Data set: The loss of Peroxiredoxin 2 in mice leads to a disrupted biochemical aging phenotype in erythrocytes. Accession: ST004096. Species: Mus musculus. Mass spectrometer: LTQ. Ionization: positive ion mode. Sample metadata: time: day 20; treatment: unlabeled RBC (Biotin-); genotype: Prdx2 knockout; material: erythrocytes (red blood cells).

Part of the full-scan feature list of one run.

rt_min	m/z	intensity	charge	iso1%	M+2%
5.68	788.7	9.9e3	-	-	-
5.68	260.2	9.4e3	-	-	-
5.68	691.3	8.5e3	-	-	-
5.69	435.4	5.3e4	-	-	-
5.69	727.6	3.4e4	-	-	-
5.69	824.6	3.0e4	-	-	-
5.69	433.4	2.5e4	-	-	-
5.69	425.5	2.1e4	-	-	-
5.69	371.5	1.9e4	-	-	-
5.69	533.5	1.7e4	-	-	-
5.69	686.7	1.5e4	-	-	-
5.69	888.3	1.3e4	-	-	-
5.69	373.4	1.2e4	-	-	-
5.69	868.3	1.1e4	-	-	-
5.69	238.3	9.0e3	-	-	-
5.69	733.6	5.7e4	-	-	-
5.69	766.4	4.4e4	1	60	-
5.69	799.6	2.2e4	-	-	-
5.69	850.1	2.2e4	-	-	-
5.69	532.4	1.9e4	-	-	-
5.69	644.5	1.9e4	-	-	-
5.69	340.4	1.7e4	-	-	-
5.69	348.2	1.6e4	-	-	-
5.69	569.4	1.5e4	-	-	-
5.69	771.7	1.5e4	-	-	-
5.69	726.0	1.5e4	-	-	-
5.69	866.6	1.2e4	-	-	-
5.69	617.5	1.1e4	-	-	-
5.69	465.6	1.0e4	-	-	-
5.69	896.6	9.1e3	-	-	-
5.69	561.5	8.4e3	-	-	-
5.70	772.6	4.3e4	-	-	-
5.70	854.5	3.5e4	1	85	-
5.70	963.6	3.1e4	-	-	-
5.70	728.6	2.9e4	-	-	-
5.70	846.4	2.7e4	1	79	-
5.70	864.3	2.6e4	-	-	-
5.70	369.4	1.8e4	-	-	-
5.70	351.4	1.7e4	-	-	-
5.70	730.7	1.5e4	-	-	-
